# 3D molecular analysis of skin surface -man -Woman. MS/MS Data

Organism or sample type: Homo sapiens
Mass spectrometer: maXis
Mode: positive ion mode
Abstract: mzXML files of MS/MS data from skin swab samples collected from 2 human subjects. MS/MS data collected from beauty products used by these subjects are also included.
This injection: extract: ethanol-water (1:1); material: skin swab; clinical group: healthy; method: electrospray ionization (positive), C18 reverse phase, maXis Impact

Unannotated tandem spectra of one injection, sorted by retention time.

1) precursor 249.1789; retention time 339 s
135.0520 27
191.1808 27
192.9406 52
205.1227 22
206.0073 38
234.1582 22
249.1798 100

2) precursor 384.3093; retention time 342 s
123.0137 32
137.0481 38
163.1104 27
227.1070 26
241.1570 30
249.0401 22
275.1147 25
293.1586 20
300.0137 18
300.9349 33
343.1292 15
348.2284 23
368.6955 8
368.7910 16
369.2323 20
379.2335 29
382.1421 23
384.3141 100

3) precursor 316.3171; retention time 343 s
106.0532 77
149.0662 85
195.8156 89
208.1154 51
248.1207 100
265.0505 11
265.1250 40
266.9299 55
267.0210 23
271.8200 45
272.7856 60
280.2653 42
295.3093 60
297.2964 47
314.3074 75
314.6956 47

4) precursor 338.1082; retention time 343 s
89.0628 34
121.1072 23
211.0283 24
213.1559 29
221.1655 39
222.1582 25
227.9085 24
243.2012 28
247.1403 28
247.1967 24
258.1552 24
267.2390 25
279.7191 25
307.8134 29
317.1685 32
324.3331 25
336.1709 32
338.1071 100

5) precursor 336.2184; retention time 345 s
88.0476 54
195.1337 66
199.8972 52
207.1115 58
224.0994 82
235.1217 63
249.9013 57
250.9564 86
253.1018 54
256.1125 75
266.1921 80
275.9602 51
279.1467 63
319.1883 54
321.3183 72
334.1569 57
334.2146 55
336.2159 100

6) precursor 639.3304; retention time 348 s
110.0710 19
110.9791 15
121.1576 18
190.0956 16
205.0858 18
215.9166 18
276.2945 16
301.3044 19
305.8994 17
315.1866 21
337.1064 100
337.2044 20
527.3004 16
532.8818 14
575.3062 14
607.4119 20
637.3354 20
639.3295 28

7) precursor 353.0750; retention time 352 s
95.0873 75
149.0567 65
188.9362 96
213.1409 51
219.0980 82
269.8150 51
302.3653 100
313.1857 82
313.3019 57
335.3022 37
337.0977 44
337.2330 68
349.2943 78
351.0821 43
351.1157 46
351.2107 57
351.2551 75
353.0764 43

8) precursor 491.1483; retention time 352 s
149.0595 15
175.1097 15
198.1505 13
249.0512 14
273.0744 19
275.2032 14
334.0963 100
335.1055 20
337.1222 19
337.1672 14
371.0871 15
374.1375 15
432.2524 16
472.1628 14
473.2663 14
474.1977 18
489.2726 26
489.3651 13

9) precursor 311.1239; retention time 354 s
85.9331 12
121.1069 14
142.9399 52
160.9539 11
163.0794 11
175.9561 11
203.1743 10
220.0711 9
229.0360 12
241.1779 8
280.6879 14
293.2122 10
293.2395 9
295.2246 7
300.7130 8
309.1444 17
309.2144 11
311.1241 100

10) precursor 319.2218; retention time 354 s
98.0719 22
105.0306 25
128.9575 36
155.1044 25
165.1293 21
189.1933 19
203.1772 21
264.2435 18
273.0906 22
273.1334 18
298.8143 17
299.1585 18
299.1826 18
299.2721 18
300.2542 25
317.2153 25
317.3237 100
319.2211 49

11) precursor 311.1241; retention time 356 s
139.0400 12
142.9405 13
144.9380 10
160.9464 12
212.2410 14
213.0972 12
220.9016 9
223.1287 4
238.1492 8
241.1193 13
255.1414 11
278.2225 14
283.1508 12
293.2532 13
309.1375 11
311.1288 100

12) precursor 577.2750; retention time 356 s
163.1175 29
179.0506 29
207.1397 33
207.8020 35
209.0951 49
215.0629 33
229.1445 28
263.1243 37
265.1146 39
293.2089 30
311.1229 100
311.1739 33
312.1192 30
337.1085 79
361.2874 28
563.3469 30
575.3232 30
575.3586 49

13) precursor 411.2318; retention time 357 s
247.8194 27
267.1052 7
279.1565 32
324.0172 20
337.1089 7
343.1360 16
359.1921 30
383.2083 29
389.2868 21
402.3176 21
403.1724 27
403.4842 9
411.2286 100

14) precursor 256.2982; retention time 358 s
116.8390 9
128.9077 10
139.1456 15
152.1540 15
154.0749 11
159.0053 14
169.1224 12
172.0729 14
187.0421 18
191.0594 10
203.1742 17
217.1430 17
220.0946 12
220.2068 9
235.9825 11
240.2730 13
241.1902 9
256.2998 100

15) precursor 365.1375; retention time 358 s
109.1060 11
123.0397 9
149.0253 9
226.9472 10
241.8057 12
243.0949 10
296.2291 8
319.1946 10
328.2363 7
331.8775 6
341.2613 11
350.2691 10
354.2624 8
359.2396 8
362.2184 8
363.1888 8
363.2457 7
365.1363 100

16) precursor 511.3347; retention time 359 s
108.9958 19
114.0356 18
203.1827 26
219.1389 28
227.1842 19
242.9491 20
312.1365 25
338.1103 20
365.2551 25
373.1675 30
380.1241 25
427.1689 28
455.3465 19
456.2961 20
467.2710 21
509.2655 23
509.3015 22
511.3416 100

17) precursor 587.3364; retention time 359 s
115.9093 38
205.1136 44
227.0672 42
227.1242 50
284.8848 43
291.1606 42
381.2386 45
397.2311 73
399.2342 100
428.3380 50
450.0973 50
460.5233 44
492.8533 43
505.1596 50
523.3117 41
569.3345 50
573.3773 40
584.3044 39

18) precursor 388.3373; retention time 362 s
99.0561 22
109.1083 24
260.1670 18
269.2532 34
279.1864 16
309.2148 20
323.1222 21
323.2224 19
324.2896 18
341.1737 22
342.1744 22
347.1849 20
347.2331 23
348.2129 18
350.2959 19
356.2100 21
358.6898 23
388.3402 100

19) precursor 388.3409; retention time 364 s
235.1704 26
269.2480 98
270.2483 32
289.8382 18
293.0866 19
340.1378 29
343.1802 31
351.1122 24
353.1743 26
366.2150 21
368.3587 24
371.2024 19
381.2588 28
382.1765 22
385.4636 24
386.2377 17
386.3286 22
388.3417 100

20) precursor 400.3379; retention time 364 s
125.0950 16
171.1399 17
199.0959 18
239.0565 17
262.9352 26
281.2541 35
282.2812 30
299.2760 18
303.2452 27
319.1988 18
330.9108 15
332.2009 16
348.6885 15
357.1535 20
376.7139 16
383.3291 18
390.7018 24
400.3351 100

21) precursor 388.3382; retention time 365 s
107.0887 22
138.9440 16
149.0257 18
193.7848 16
229.0545 21
256.0933 17
259.3203 13
269.2444 37
270.2522 23
300.0892 21
301.0623 14
332.2446 15
347.1925 16
352.2507 14
368.1945 16
370.3210 13
386.2260 13
388.3436 100

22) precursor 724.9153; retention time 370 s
102.9038 68
145.1057 59
167.1199 62
175.0754 55
177.1117 73
187.1021 71
251.2965 77
305.1680 85
366.1802 68
379.9303 73
385.2325 58
397.2195 56
464.8390 56
486.2964 62
647.8076 62
710.4415 56
722.9362 65
724.9082 100

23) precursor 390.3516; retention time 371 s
98.0582 11
113.8678 12
149.0206 12
191.1806 12
191.9327 16
255.2371 17
256.2346 14
261.1244 17
269.2451 28
317.6784 15
336.3417 18
338.3266 12
349.1783 12
355.2863 12
372.3341 29
388.1446 15
388.3351 49
390.3526 100

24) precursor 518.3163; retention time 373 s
104.1119 43
105.0694 32
105.1082 43
161.0651 36
163.1074 36
233.0658 43
343.2279 45
353.1623 34
357.1570 35
390.2216 35
394.3332 30
451.4881 42
453.4483 41
457.2494 32
484.5820 42
510.3446 34
516.2562 37
518.3158 100

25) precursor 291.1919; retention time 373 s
179.0693 35
220.9312 17
229.9889 37
291.1905 100

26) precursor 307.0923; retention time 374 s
105.0369 12
153.0050 11
153.0936 13
155.1196 12
163.0773 55
165.0849 28
193.1591 12
195.0725 14
220.0981 14
229.1629 12
240.0916 13
277.1119 13
277.1517 13
287.1676 12
291.1172 14
292.9913 17
305.1805 19
307.0961 100

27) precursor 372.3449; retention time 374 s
123.0665 32
239.1735 41
253.2570 47
260.1704 37
270.2781 21
271.2589 41
307.1047 34
319.2878 36
329.1898 27
334.3120 34
336.3250 100
337.3357 44
338.3417 38
346.8737 30
347.9235 38
354.3232 33
355.3360 30
372.3481 96

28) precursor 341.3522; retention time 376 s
86.0533 30
105.0431 36
106.0512 38
163.0778 65
164.0803 28
239.2292 12
283.1517 30
296.2975 22
297.2931 8
308.6627 32
319.6973 47
321.2044 36
323.2588 29
323.3375 27
339.1077 28
339.2140 26
339.3533 58
341.3486 100

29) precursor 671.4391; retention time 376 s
91.0555 39
146.0643 41
193.1262 44
307.1086 42
319.1851 42
356.1806 48
357.1479 100
358.1478 45
359.1436 40
420.2060 54
459.2658 52
503.3380 41
546.4287 40
623.8165 54
625.4382 48
657.4549 35
668.4162 35
669.3889 46

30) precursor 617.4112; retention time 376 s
124.9973 22
171.1089 28
199.1243 24
223.1413 21
267.1609 25
271.0790 25
317.1544 23
320.8621 28
333.3669 20
337.1095 100
342.2854 22
365.1499 22
399.2701 22
421.2143 22
528.2973 25
614.8760 36
615.3821 25
615.4191 21

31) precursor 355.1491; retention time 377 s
86.0182 7
111.0587 7
144.8112 6
171.1139 5
230.1281 6
238.0729 7
247.8259 7
258.1231 5
313.1830 13
313.2812 5
314.1847 7
314.3053 5
315.1821 6
331.1912 19
331.3093 6
340.1931 7
353.2057 7
355.1518 100

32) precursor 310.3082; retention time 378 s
125.0948 16
195.2112 7
245.8210 17
251.1325 21
257.1929 12
265.1618 32
271.2683 11
277.2307 7
280.2980 13
292.3026 33
294.9632 6
310.3124 100

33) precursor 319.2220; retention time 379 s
202.1006 6
243.1323 17
245.1880 16
267.2350 11
303.2206 28
308.0955 31
317.1393 22
317.2172 30
317.2420 28
319.2205 100

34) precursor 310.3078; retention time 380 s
75.9099 13
97.0615 16
123.1238 20
154.0751 14
159.0231 12
205.1937 11
258.8587 11
261.0151 17
273.8577 12
277.1249 20
280.3014 29
283.0740 11
283.1410 11
283.7642 14
289.9939 12
291.2085 14
293.2261 11
310.3098 100

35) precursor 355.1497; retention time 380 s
109.0978 54
111.0250 50
179.0081 39
245.2318 34
277.0387 49
278.1231 51
289.2622 60
290.1735 32
295.2780 45
311.1496 39
313.1832 100
313.8447 38
314.1788 54
331.1966 43
331.3053 63
338.2022 60
340.2073 73
353.1923 43

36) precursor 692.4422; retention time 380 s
169.1174 32
171.1151 29
225.1610 40
233.0659 39
277.1447 35
354.0082 34
365.1360 100
367.1409 29
381.0914 29
410.7849 30
413.2492 30
454.7716 33
465.2857 29
483.3285 29
522.1747 33
611.3264 29
650.5413 29
686.8744 42

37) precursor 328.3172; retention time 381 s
97.1008 10
113.0623 7
121.1092 8
157.0142 11
220.9314 8
227.0796 8
233.8415 8
249.8413 10
267.2581 11
278.0735 12
280.2983 9
282.3011 11
286.2744 11
305.9198 11
307.8235 7
310.3119 100
311.3176 54
313.1753 9

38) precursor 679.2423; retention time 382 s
289.9229 16
290.7572 10
311.3113 14
325.2114 10
333.1775 9
333.2319 12
333.9917 10
337.1035 100
337.1454 14
338.1117 17
339.1108 11
365.1395 40
366.1331 42
500.2296 10
547.0328 11
606.7930 11
635.7930 10
662.4850 12

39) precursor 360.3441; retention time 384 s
109.0979 14
131.0067 13
139.1224 14
250.2505 18
255.2563 13
255.8449 19
311.1604 19
315.2675 18
323.2798 14
324.3271 16
332.2191 15
341.2952 16
342.2813 13
342.3411 16
343.3315 13
358.1514 16
358.3959 18
360.3492 100

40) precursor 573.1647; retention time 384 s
153.1010 13
245.1416 13
262.1774 12
321.2111 9
351.1235 13
384.2455 9
422.1783 10
513.2134 10
515.1359 10
535.5355 11
547.7734 15
553.2557 10
553.8411 15
564.9598 7
565.3999 8
570.8126 10
571.3427 10
573.1708 100

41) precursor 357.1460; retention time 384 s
105.0328 16
127.1088 17
163.0695 17
198.0106 13
241.0455 13
253.1461 16
254.1096 12
272.1447 14
290.6860 15
294.1917 9
314.1871 12
322.2714 13
324.3256 18
329.3197 10
333.2975 6
335.9808 10
342.3328 20
357.1457 100

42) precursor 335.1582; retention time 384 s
79.8885 76
119.0808 60
175.1152 22
184.7739 48
213.2544 100
224.0606 55
251.1644 71
266.9980 86
298.1650 74
301.2212 66
327.1994 72
332.3316 66
333.1666 72
333.2129 81
333.2430 53
333.3423 71

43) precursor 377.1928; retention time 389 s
84.9948 8
117.0005 9
145.9461 5
178.9973 6
181.8284 4
186.1044 6
209.1382 8
236.9406 10
244.1482 11
249.0897 6
270.0241 7
276.1151 9
286.0350 6
297.2410 100
297.9102 8
298.2472 26
299.2523 6
299.8785 5

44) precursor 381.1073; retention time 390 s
105.0348 33
117.0738 21
125.9803 21
199.1098 17
234.9536 21
245.0760 17
297.2423 28
298.2438 22
299.2449 19
336.0608 16
365.1454 13
377.2006 32
379.2404 24
379.2910 24
381.1086 100

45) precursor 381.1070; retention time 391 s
105.0409 50
163.0083 31
174.0473 19
242.1961 10
269.0766 39
283.8983 34
291.1644 41
297.2490 49
298.2300 26
311.1847 5
358.0076 32
365.2974 28
379.1745 47
379.2326 25
379.2869 27
381.1111 100

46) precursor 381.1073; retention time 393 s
117.0113 27
127.1491 20
134.9403 30
180.1496 5
190.1336 24
221.1888 25
266.8806 14
283.7743 29
379.1552 22
379.1978 25
379.2638 20
381.1111 100

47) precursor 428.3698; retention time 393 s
105.0348 9
133.1039 13
178.0428 8
265.7763 9
279.1796 10
290.7570 9
301.7669 12
309.2807 12
310.1359 9
310.2738 9
341.2544 9
371.1178 8
385.1703 9
400.1088 9
409.2615 13
425.7310 11
426.2896 11
428.3737 100

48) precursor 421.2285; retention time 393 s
165.9899 13
236.1969 18
320.1772 19
321.1417 26
340.1927 12
359.1345 11
359.9044 15
363.1286 14
365.1330 19
385.8425 12
400.1487 11
404.2599 14
404.2919 12
405.2730 13
408.8952 13
419.1857 13
419.2663 12
421.2317 100

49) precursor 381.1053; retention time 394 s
154.0976 71
208.0693 71
212.2066 52
213.8217 35
250.1751 87
268.0333 52
292.7598 66
301.2144 66
315.3455 47
321.1221 100
323.0975 44
331.2261 58
355.1893 68
359.1388 24
375.1937 69
379.2991 48
379.3340 47
381.1026 63

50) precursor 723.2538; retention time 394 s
105.0308 17
184.0719 18
224.1054 15
227.2178 16
267.1607 20
281.1722 15
321.1364 20
347.6823 20
361.7764 20
365.1355 71
381.1125 100
381.1664 67
382.1144 37
382.1677 18
382.9710 16
383.0976 30
400.8662 16
706.4487 19

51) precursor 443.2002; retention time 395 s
125.9336 6
142.9386 15
143.8167 6
144.9431 6
146.1075 5
229.1390 6
264.1730 6
303.3495 6
320.2240 5
323.2729 6
334.3195 5
363.2424 8
369.0508 5
379.2604 8
384.7023 6
402.1983 5
423.7463 6
443.2044 100

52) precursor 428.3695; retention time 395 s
95.0874 9
123.0798 3
125.0974 5
185.1557 4
226.9389 3
248.1206 4
258.0336 3
263.1389 4
302.1755 3
309.2795 23
310.2835 7
319.1671 3
323.3122 4
328.2409 4
386.1715 4
409.3306 4
426.2739 3
428.3733 100

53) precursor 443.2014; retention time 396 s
131.0068 6
142.9404 11
221.2275 5
262.1131 6
274.1513 5
277.0060 4
280.1552 5
291.1987 5
347.1963 5
365.1461 5
372.2502 7
373.1698 5
391.1625 5
405.2455 5
423.3161 4
426.1792 5
437.3951 5
443.2059 100

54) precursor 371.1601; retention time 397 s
139.8723 6
164.0546 9
169.1151 8
221.1861 7
243.0087 6
302.2446 8
323.2799 5
328.2058 13
333.1849 7
345.2039 5
346.2068 6
356.3350 6
356.3598 6
368.1336 5
369.2227 6
369.2571 8
369.3795 6
371.1621 100

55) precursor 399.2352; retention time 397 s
124.9905 17
133.0880 20
151.0952 49
193.0126 17
208.9631 19
213.0366 20
257.2477 20
269.2402 18
310.3004 27
311.3291 15
318.8719 17
319.2844 100
321.2933 13
331.2151 12
336.1743 21
349.3171 18
397.2515 14
397.2670 12

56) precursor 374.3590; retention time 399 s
110.0729 4
164.1079 5
176.9423 5
183.0867 4
223.1259 5
283.2582 4
319.3052 4
333.1482 4
338.3438 8
356.2661 4
356.3515 12
357.3677 11
358.3542 4
364.2331 5
372.1601 9
372.2766 4
372.3265 4
374.3624 100

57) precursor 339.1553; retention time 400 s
130.0493 11
141.9560 11
142.9397 28
144.9285 13
174.7859 14
183.1755 11
197.8424 20
210.9527 10
221.1147 11
273.1007 17
275.1999 12
277.0951 13
298.0410 6
301.1409 14
324.3210 9
336.9041 8
337.1040 29
339.1554 100

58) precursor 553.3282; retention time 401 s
195.0780 29
257.1358 35
267.0792 31
291.1951 30
292.1945 34
307.1813 35
313.1542 35
313.2717 33
457.2711 36
487.2345 30
513.3620 35
529.6972 33
535.3132 86
539.4066 30
545.3489 37
551.3047 33
551.3986 36
553.3356 100

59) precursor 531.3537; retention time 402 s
161.1259 42
201.1428 45
219.1865 42
240.9805 41
335.3025 41
343.2503 56
369.2260 58
371.2274 59
371.2579 55
388.2331 71
489.9071 49
511.2762 40
513.3479 100
529.3201 76
529.3643 40
529.4453 48
529.8149 55
531.3589 69

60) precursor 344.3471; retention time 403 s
109.0977 12
122.0505 19
137.1338 16
137.8246 7
163.0780 57
165.1420 12
247.1024 17
263.1478 14
297.3401 17
301.1374 37
301.2309 15
304.1777 14
316.1014 10
326.3393 100
327.1939 13
327.3412 20
342.1664 18
342.6857 13
